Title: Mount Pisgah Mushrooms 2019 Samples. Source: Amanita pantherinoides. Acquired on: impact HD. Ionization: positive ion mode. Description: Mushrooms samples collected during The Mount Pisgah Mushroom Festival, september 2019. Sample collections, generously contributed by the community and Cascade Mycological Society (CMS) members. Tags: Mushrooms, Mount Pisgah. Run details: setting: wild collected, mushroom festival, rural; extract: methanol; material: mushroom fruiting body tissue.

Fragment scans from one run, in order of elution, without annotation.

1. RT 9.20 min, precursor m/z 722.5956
120.9389(13) 144.0774(16)
162.0893(16) 236.1322(131)
237.1386(13) 442.3466(57)
443.3495(19) 460.3587(329)
461.3610(98) 462.3633(17)
480.3669(34) 481.3677(17)
498.3754(115) 499.3798(39)
599.5016(21) 601.5182(21)
621.4860(17) 623.5015(28)
624.5076(11) 625.5134(10)
719.4595(16) 720.4678(10)
722.5946(999)

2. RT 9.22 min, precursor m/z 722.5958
120.9390(12) 144.0786(26)
236.1326(111) 237.1356(21)
442.3459(48) 443.3532(18)
460.3590(388) 461.3613(105)
462.3637(19) 480.3663(43)
481.3666(19) 498.3746(153)
499.3798(42) 599.5057(13)
600.5057(18) 601.5156(15)
621.4852(17) 623.5020(18)
625.5140(13) 722.5954(999)

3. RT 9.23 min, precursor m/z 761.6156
236.1330(115) 239.2212(50)
263.2219(33) 313.2615(50)
337.2625(42) 350.2595(58)
480.3643(87) 498.3753(432)
499.3790(134) 500.3868(52)
575.5019(999) 576.5056(374)
577.5085(99) 671.5240(79)
672.5242(35) 758.5901(47)
761.6152(430)

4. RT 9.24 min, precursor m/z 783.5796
120.9390(52) 184.0527(999)
185.0559(60) 207.9794(660)
208.9833(31) 575.5024(116)
576.5060(43) 597.4852(59)
601.5162(45) 695.5247(89)
696.5259(45) 783.5846(57)

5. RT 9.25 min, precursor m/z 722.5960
120.9396(19) 144.0783(29)
158.9406(20) 162.0901(11)
226.9342(43) 236.1335(138)
237.1357(17) 442.3481(56)
443.3520(16) 460.3593(373)
461.3635(134) 462.3636(22)
480.3624(38) 498.3752(143)
499.3771(30) 599.5060(19)
601.5240(17) 621.4842(13)
623.4958(20) 624.5027(13)
719.4634(13) 722.5953(999)

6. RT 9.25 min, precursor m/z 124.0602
79.0225(62) 80.0166(61)
83.0285(225) 106.0370(158)
107.0315(136) 108.0522(46)
109.0463(40) 121.0641(60)
122.0557(38) 122.0716(57)
124.0611(999)

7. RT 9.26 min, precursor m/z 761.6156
123.0899(34) 163.9871(39)
226.9341(44) 236.1326(116)
239.2203(46) 263.2223(50)
313.2630(50) 337.2632(44)
350.2594(40) 480.3659(71)
498.3763(541) 499.3792(134)
500.3865(64) 575.5022(999)
576.5048(331) 577.5090(86)
671.5206(106) 672.5292(52)
758.5925(78) 759.5966(49)
761.6160(509)

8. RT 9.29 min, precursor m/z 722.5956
226.9343(15) 236.1333(132)
237.1375(21) 442.3457(67)
443.3503(15) 460.3584(381)
461.3619(86) 462.3658(17)
480.3662(50) 481.3692(15)
498.3757(144) 499.3829(39)
621.4935(12) 722.5959(999)

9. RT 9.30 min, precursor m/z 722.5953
144.0788(15) 162.0896(11)
236.1333(129) 237.1371(14)
442.3498(56) 443.3493(16)
460.3578(338) 461.3623(105)
462.3620(18) 480.3628(46)
481.3684(16) 498.3748(128)
499.3798(33) 599.5026(15)
600.5077(10) 601.5212(13)
722.5963(999)

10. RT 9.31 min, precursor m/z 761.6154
163.9854(39) 236.1329(87)
239.2211(47) 263.2215(42)
313.2614(39) 337.2628(39)
350.2601(37) 480.3664(69)
498.3755(371) 499.3782(98)
500.3888(61) 575.5023(999)
576.5067(383) 577.5118(97)
671.5237(54) 758.5887(50)
761.6165(345)

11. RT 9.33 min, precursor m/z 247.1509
83.0282(42) 107.0319(56)
124.0604(999) 125.0626(96)
135.9459(75) 148.0622(217)
165.0926(103)

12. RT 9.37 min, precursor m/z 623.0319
125.9645(37) 289.9311(41)
329.9467(40) 331.9442(90)
351.9507(69) 353.9455(49)
393.9626(162) 395.9589(37)
413.9733(86) 415.9660(99)
455.9816(141) 475.9905(157)
477.9871(255) 478.9867(45)
540.0027(748) 541.0029(75)
558.0125(240) 623.0306(999)

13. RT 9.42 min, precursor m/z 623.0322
331.9427(55) 351.9515(63)
393.9632(120) 413.9699(91)
415.9659(97) 455.9810(136)
457.9830(54) 475.9904(166)
477.9851(236) 540.0040(735)
541.0093(75) 558.0168(216)
623.0327(999)

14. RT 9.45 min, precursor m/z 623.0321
289.9302(53) 331.9429(92)
351.9486(64) 353.9464(43)
393.9648(150) 413.9684(94)
415.9674(92) 455.9819(139)
457.9794(47) 475.9904(169)
477.9852(276) 478.9864(43)
540.0047(805) 541.0062(65)
558.0146(244) 623.0318(999)

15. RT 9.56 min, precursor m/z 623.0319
289.9298(38) 290.9182(40)
329.9498(37) 331.9431(77)
351.9524(63) 393.9637(158)
395.9601(40) 413.9704(121)
415.9675(98) 455.9818(131)
457.9789(46) 475.9879(168)
477.9848(298) 540.0039(758)
541.0059(84) 558.0147(261)
623.0320(999)

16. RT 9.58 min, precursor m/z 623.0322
289.9293(35) 331.9423(99)
351.9496(73) 353.9452(44)
393.9626(144) 413.9712(91)
415.9657(102) 455.9826(134)
457.9788(40) 475.9898(181)
477.9862(320) 478.9861(42)
540.0040(777) 541.0046(105)
558.0154(246) 623.0315(999)

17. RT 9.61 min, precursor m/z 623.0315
289.9286(51) 331.9422(73)
333.9375(38) 351.9504(47)
393.9626(107) 413.9702(101)
415.9662(94) 455.9817(124)
457.9769(57) 475.9875(150)
477.9853(256) 478.9827(41)
540.0029(755) 541.0034(64)
558.0130(243) 623.0310(999)

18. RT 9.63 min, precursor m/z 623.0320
269.9234(47) 289.9308(50)
331.9444(86) 351.9498(51)
393.9630(163) 395.9593(52)
413.9697(107) 415.9655(122)
455.9819(190) 457.9776(49)
475.9886(167) 477.9844(315)
478.9822(51) 540.0035(783)
541.0095(61) 558.0139(276)
623.0312(999)

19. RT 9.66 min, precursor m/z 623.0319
269.9223(42) 289.9299(39)
331.9440(72) 351.9517(48)
353.9458(39) 393.9624(176)
413.9683(82) 415.9671(85)
455.9823(128) 457.9789(50)
475.9900(144) 477.9850(293)
540.0037(703) 541.0064(96)
558.0138(230) 623.0322(999)
